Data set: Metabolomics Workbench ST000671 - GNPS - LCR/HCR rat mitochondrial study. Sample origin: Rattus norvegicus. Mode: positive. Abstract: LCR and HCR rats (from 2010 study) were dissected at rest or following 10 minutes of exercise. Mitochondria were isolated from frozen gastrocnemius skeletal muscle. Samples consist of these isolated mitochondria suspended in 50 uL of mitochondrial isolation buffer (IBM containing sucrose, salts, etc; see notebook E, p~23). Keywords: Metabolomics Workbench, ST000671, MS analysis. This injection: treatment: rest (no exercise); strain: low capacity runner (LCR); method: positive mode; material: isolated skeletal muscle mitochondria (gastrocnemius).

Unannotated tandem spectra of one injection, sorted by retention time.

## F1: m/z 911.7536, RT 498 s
| m/z | RelativeIntensity % |
| :--- | :--- |
| 264.268 | 13.5 |
| 429.371 | 2.4 |
| 432.352 | 2.6 |
| 492.373 | 6.8 |
| 493.377 | 10.5 |
| 614.621 | 9.4 |
| 632.634 | 34.6 |
| 650.642 | 4.5 |
| 794.683 | 100.0 |
| 812.697 | 55.0 |
| 851.639 | 4.2 |

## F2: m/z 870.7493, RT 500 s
| m/z | RelativeIntensity % |
| :--- | :--- |
| 59.063 | 5.0 |
| 184.071 | 2.3 |
| 264.270 | 2.1 |
| 614.600 | 0.9 |
| 614.637 | 1.1 |
| 632.636 | 8.8 |
| 783.568 | 9.2 |
| 794.636 | 1.9 |
| 794.677 | 15.6 |
| 812.584 | 0.7 |
| 812.618 | 0.7 |
| 812.655 | 1.5 |
| 812.694 | 1.5 |
| 812.717 | 0.7 |
| 870.741 | 100.0 |

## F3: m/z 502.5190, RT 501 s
| m/z | RelativeIntensity % |
| :--- | :--- |
| 89.060 | 32.6 |
| 103.034 | 17.5 |
| 107.073 | 17.8 |
| 277.217 | 14.4 |
| 373.189 | 100.0 |
| 485.305 | 19.0 |
| 502.519 | 58.0 |

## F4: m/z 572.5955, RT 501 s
| m/z | RelativeIntensity % |
| :--- | :--- |
| 88.111 | 10.2 |
| 102.127 | 2.7 |
| 147.078 | 3.3 |
| 182.190 | 11.0 |
| 313.274 | 26.5 |
| 471.330 | 11.8 |
| 537.530 | 100.0 |

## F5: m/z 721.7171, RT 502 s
| m/z | RelativeIntensity % |
| :--- | :--- |
| 59.068 | 4.7 |
| 88.113 | 4.1 |
| 184.070 | 11.7 |
| 264.267 | 29.5 |
| 264.279 | 4.0 |
| 282.275 | 9.3 |
| 313.138 | 4.4 |
| 321.198 | 6.6 |
| 321.213 | 6.6 |
| 349.231 | 9.2 |
| 451.234 | 7.9 |
| 574.605 | 11.8 |
| 580.531 | 100.0 |
| 604.604 | 84.3 |
| 606.542 | 6.1 |
| 620.516 | 23.1 |
| 622.604 | 37.0 |
| 632.382 | 6.2 |
| 651.526 | 38.7 |
| 661.502 | 52.8 |
| 661.524 | 12.7 |
| 712.461 | 9.9 |
| 721.719 | 29.8 |

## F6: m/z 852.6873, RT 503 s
| m/z | RelativeIntensity % |
| :--- | :--- |
| 184.074 | 1.7 |
| 669.490 | 2.2 |
| 711.620 | 1.0 |
| 711.651 | 1.8 |
| 765.615 | 0.5 |
| 770.508 | 1.0 |
| 793.562 | 2.4 |
| 817.674 | 1.1 |
| 835.631 | 0.5 |
| 835.661 | 5.2 |
| 844.018 | 0.8 |
| 852.681 | 100.0 |

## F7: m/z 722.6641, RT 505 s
| m/z | RelativeIntensity % |
| :--- | :--- |
| 83.086 | 1.5 |
| 100.113 | 19.5 |
| 191.083 | 1.5 |
| 233.189 | 1.3 |
| 253.267 | 0.9 |
| 264.267 | 6.9 |
| 265.265 | 3.8 |
| 279.140 | 1.4 |
| 283.279 | 1.4 |
| 321.213 | 6.8 |
| 323.223 | 2.0 |
| 324.229 | 1.0 |
| 430.340 | 1.2 |
| 604.605 | 8.4 |
| 605.603 | 39.9 |
| 605.652 | 2.7 |
| 607.560 | 15.0 |
| 623.619 | 9.6 |
| 635.525 | 4.2 |
| 662.490 | 2.1 |
| 662.521 | 2.1 |
| 705.449 | 2.9 |
| 722.663 | 100.0 |

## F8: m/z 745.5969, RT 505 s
| m/z | RelativeIntensity % |
| :--- | :--- |
| 184.074 | 16.3 |
| 603.536 | 14.3 |
| 604.539 | 100.0 |
| 667.490 | 15.0 |
| 685.441 | 6.6 |
| 685.547 | 6.1 |

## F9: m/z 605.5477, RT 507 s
| m/z | RelativeIntensity % |
| :--- | :--- |
| 57.075 | 0.9 |
| 223.055 | 0.6 |
| 264.266 | 10.9 |
| 265.275 | 5.4 |
| 267.265 | 1.3 |
| 271.206 | 2.7 |
| 279.119 | 12.4 |
| 283.278 | 3.5 |
| 335.179 | 5.3 |
| 341.312 | 0.8 |
| 587.604 | 1.0 |
| 605.551 | 100.0 |

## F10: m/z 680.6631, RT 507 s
| m/z | RelativeIntensity % |
| :--- | :--- |
| 59.063 | 5.7 |
| 381.281 | 2.4 |
| 381.303 | 6.8 |
| 383.137 | 2.8 |
| 409.330 | 5.7 |
| 439.209 | 9.3 |
| 495.267 | 24.9 |
| 495.290 | 3.1 |
| 551.323 | 29.9 |
| 575.477 | 2.9 |
| 575.512 | 7.7 |
| 607.390 | 29.7 |
| 607.418 | 3.0 |
| 663.449 | 100.0 |
| 680.669 | 77.7 |

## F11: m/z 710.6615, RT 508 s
| m/z | RelativeIntensity % |
| :--- | :--- |
| 88.115 | 19.6 |
| 133.090 | 4.4 |
| 175.101 | 7.5 |
| 177.120 | 5.1 |
| 184.079 | 7.7 |
| 278.226 | 9.5 |
| 605.623 | 14.0 |
| 693.471 | 100.0 |

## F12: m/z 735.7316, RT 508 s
| m/z | RelativeIntensity % |
| :--- | :--- |
| 59.065 | 0.6 |
| 88.113 | 18.7 |
| 184.073 | 3.3 |
| 264.255 | 0.9 |
| 264.269 | 3.7 |
| 282.279 | 0.8 |
| 339.290 | 1.2 |
| 612.611 | 2.0 |
| 618.612 | 1.6 |
| 627.525 | 0.9 |
| 630.613 | 18.8 |
| 636.618 | 0.7 |
| 648.627 | 10.5 |
| 735.732 | 100.0 |
